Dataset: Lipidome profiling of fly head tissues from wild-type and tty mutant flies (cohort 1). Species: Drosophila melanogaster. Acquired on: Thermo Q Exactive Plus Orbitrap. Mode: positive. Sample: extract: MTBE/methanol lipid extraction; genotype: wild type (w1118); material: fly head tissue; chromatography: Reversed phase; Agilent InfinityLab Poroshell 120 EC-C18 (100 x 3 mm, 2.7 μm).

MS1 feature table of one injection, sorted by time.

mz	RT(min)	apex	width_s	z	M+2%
537.879	6.18	6.5e4	12	1	-
316.176	6.25	1.2e5	12	1	-
340.058	6.27	5.2e4	20	-	-
443.275	6.29	8.3e4	13	1	-
324.084	6.30	1.3e5	18	-	-
348.219	6.30	5.1e4	20	1	-
330.191	6.35	1.3e5	15	1	-
399.144	6.37	6.1e4	43	-	-
324.066	6.46	1.0e5	12	1	65
504.223	6.46	6.0e4	12	1	-
497.121	6.47	7.4e4	12	1	-
441.131	6.52	2.0e5	13	1	-
377.192	6.52	1.8e5	12	1	-
403.175	6.54	5.2e5	16	1	-
448.233	6.54	1.6e5	12	1	-
420.201	6.54	5.8e5	11	1	-
305.159	6.54	5.0e4	27	-	-
301.068	6.57	8.1e4	8	-	-
450.352	6.59	6.8e4	12	-	-
378.212	6.60	4.1e5	12	1	-
370.100	6.60	1.1e5	16	-	-
768.538	6.60	6.6e4	9	1	-
421.317	6.60	2.3e5	11	1	-
449.348	6.61	2.2e5	11	-	-
385.165	6.61	2.1e5	20	-	-
398.241	6.61	2.0e5	12	1	-
425.063	6.61	5.4e4	92	1	-
448.213	6.62	1.9e5	14	-	-
426.139	6.62	1.6e5	11	-	-
394.283	6.62	1.2e5	11	-	-
369.169	6.63	2.9e5	12	-	-
461.273	6.63	1.8e5	13	1	-
413.176	6.63	1.7e5	12	1	-
486.285	6.63	6.5e4	9	-	-
790.379	6.65	3.3e5	8	1	14
445.233	6.65	2.4e5	12	-	-
458.234	6.65	1.3e5	14	-	-
476.245	6.65	7.9e4	12	-	-
451.132	6.65	6.6e4	8	-	-
431.187	6.65	6.5e4	14	-	-
436.196	6.65	6.1e4	12	-	-
460.269	6.66	5.0e5	14	-	-
430.203	6.66	2.4e5	12	-	-
435.158	6.66	8.3e4	7	1	-
370.173	6.66	7.2e4	12	-	-
447.217	6.66	6.2e4	12	1	84
386.168	6.66	6.1e4	16	-	-
418.222	6.67	4.3e5	12	1	4
514.297	6.67	5.2e4	9	1	-
446.253	6.67	2.0e5	14	1	-
485.148	6.67	6.4e4	10	-	-
429.207	6.68	6.3e4	12	-	-
411.168	6.68	5.6e4	9	-	-
500.281	6.69	1.2e5	16	-	-
431.206	6.69	5.9e4	12	-	-
412.180	6.70	5.1e4	12	-	-
360.087	6.71	6.4e4	12	-	-
403.280	6.71	5.6e4	11	1	-
389.264	6.72	1.3e5	11	-	-
343.061	6.73	5.5e4	10	1	60
506.202	6.73	8.9e4	18	-	-
303.163	6.74	9.3e4	11	-	-
347.217	6.74	7.6e4	11	-	-
531.223	6.75	1.0e5	17	1	-
324.141	6.75	7.8e4	10	-	-
553.204	6.75	6.6e4	10	1	-
449.149	6.79	7.6e4	13	-	-
446.238	6.79	9.3e4	23	1	-
466.175	6.83	1.3e5	17	-	-
508.287	6.83	5.1e4	11	-	-
313.237	6.95	5.5e4	16	-	-
395.147	7.00	7.3e4	23	-	-
370.295	7.00	6.1e4	13	-	-
432.202	7.00	5.6e4	13	1	-
355.154	7.01	7.6e4	16	1	-
373.165	7.02	7.9e4	17	-	-
356.280	7.06	7.0e4	13	1	-
420.202	7.08	5.1e5	12	1	-
403.175	7.08	4.6e5	13	1	-
832.506	7.08	6.0e4	12	1	16
788.479	7.11	1.1e5	12	-	-
359.206	7.14	5.6e4	60	1	-
744.453	7.15	1.6e5	12	1	12
346.223	7.15	7.7e4	12	1	-
329.005	7.18	3.3e5	63	1	-
700.427	7.20	1.8e5	13	1	10
327.008	7.21	3.3e5	64	-	-
656.401	7.22	2.0e5	12	1	-
331.002	7.23	1.0e5	60	-	-
423.142	7.26	9.5e4	17	-	-
612.375	7.27	1.9e5	12	-	-
613.378	7.31	6.8e4	13	-	-
316.126	7.33	1.6e5	51	1	-
568.348	7.33	1.4e5	13	-	-
331.300	7.33	1.1e5	37	1	74
376.304	7.33	7.9e4	38	-	-
624.208	7.34	4.8e5	23	1	8
338.108	7.34	1.0e5	50	1	-
332.149	7.35	5.9e5	57	1	-
332.297	7.37	4.2e5	39	1	-
402.228	7.37	1.4e5	49	-	-
415.212	7.38	1.4e5	14	-	-
301.285	7.39	5.4e5	12	1	-
337.105	7.41	5.5e5	52	-	-
441.155	7.41	3.0e5	12	-	-
479.110	7.41	1.4e5	11	-	-
486.212	7.41	1.2e5	11	1	-
524.322	7.41	1.1e5	11	1	-
629.163	7.41	1.0e5	25	1	-
317.172	7.42	8.1e4	25	-	-
442.158	7.43	8.2e4	11	-	-
307.248	7.45	1.7e5	64	1	-
460.187	7.45	1.1e5	12	1	-
354.285	7.46	1.5e5	47	-	-
697.269	7.46	7.1e4	12	1	-
307.152	7.47	7.2e4	48	-	-
302.196	7.47	6.0e4	74	1	-
480.296	7.47	5.5e4	12	-	-
696.265	7.49	1.6e5	12	-	-
324.275	7.49	8.1e4	54	-	-
590.207	7.50	7.5e4	16	-	-
438.271	7.52	1.3e5	12	1	-
409.281	7.55	3.5e5	13	-	-
522.365	7.55	6.8e4	14	1	-
508.350	7.55	5.4e4	13	1	-
479.359	7.56	5.3e5	13	1	-
447.170	7.56	5.1e4	12	-	-
410.284	7.57	8.1e4	12	1	-
464.196	7.57	7.2e4	12	1	-
336.157	7.61	1.3e5	13	-	-
372.160	7.61	9.4e4	13	1	-
412.152	7.61	7.7e4	11	1	-
390.170	7.62	1.4e5	12	1	-
633.352	7.62	9.7e4	13	1	-
325.159	7.62	6.5e4	14	1	-
479.196	7.62	5.8e4	12	1	-
311.219	7.62	5.6e4	11	-	-
405.223	7.69	1.6e5	12	-	-
331.130	7.69	7.5e4	14	1	-
365.278	7.69	5.5e4	10	-	-
343.296	7.71	2.8e5	15	1	-
418.235	7.71	1.1e5	15	-	-
431.200	7.71	5.0e4	13	-	-
425.149	7.72	1.8e5	10	1	9
382.316	7.73	1.8e5	41	-	-
433.254	7.73	1.5e5	13	1	-
409.237	7.73	1.1e5	21	1	-
460.282	7.74	8.2e4	16	1	-
301.216	7.75	9.2e4	30	-	-
484.254	7.77	7.2e4	18	-	-
304.285	7.79	3.4e5	19	1	-
343.133	7.79	2.9e5	12	1	-
302.305	7.79	7.5e4	15	-	-
325.143	7.79	5.2e4	22	-	-
332.280	7.80	5.8e4	32	-	-
317.324	7.82	2.9e5	27	-	-
373.177	7.82	1.5e5	12	1	-
698.180	7.82	7.9e4	15	1	-
322.259	7.82	1.1e5	39	-	-
360.328	7.82	8.8e4	31	-	-
310.107	7.82	5.7e4	13	-	-
456.287	7.85	7.0e4	13	1	-
357.170	7.85	5.3e4	13	-	-
614.181	7.86	7.9e4	16	-	-
594.308	7.86	7.1e4	13	-	-
425.188	7.86	5.0e4	16	-	-
311.126	7.87	3.7e5	22	-	-
599.263	7.88	1.0e5	14	-	-
327.100	7.88	5.9e4	20	-	-
455.388	7.88	5.8e5	14	1	5
469.403	7.88	3.5e5	14	1	-
441.372	7.88	2.8e5	13	1	4
369.182	7.88	1.6e5	13	1	-
387.113	7.88	5.4e4	19	-	-
310.201	7.89	1.8e5	27	-	-
386.209	7.89	8.9e4	13	-	-
470.303	7.89	6.8e4	12	1	-
352.321	7.90	1.3e5	17	-	-
480.317	7.90	8.9e4	12	2	-
678.177	7.90	7.3e4	16	-	-
539.366	7.90	6.7e4	10	2	-
312.130	7.90	5.5e4	21	-	-
305.232	7.91	8.0e4	32	-	-
459.184	7.92	9.2e4	12	-	-
517.855	7.93	5.0e4	13	-	-
423.144	7.94	1.0e5	13	-	-
458.303	7.95	1.4e5	10	2	-
517.353	7.95	8.2e4	13	-	-
437.374	7.95	7.3e4	13	1	-
414.183	7.95	5.5e4	20	-	-
458.181	7.96	3.3e5	13	-	-
441.154	7.96	2.4e5	12	1	-
302.139	7.96	1.2e5	25	-	-
436.792	7.96	1.2e5	10	-	-
854.547	7.96	6.6e4	9	1	-
972.646	7.96	6.5e4	12	1	-
428.199	7.96	5.2e4	19	-	-
495.842	7.97	9.0e4	9	-	-
316.194	7.97	5.8e4	16	-	-
337.234	7.97	5.5e4	22	-	-
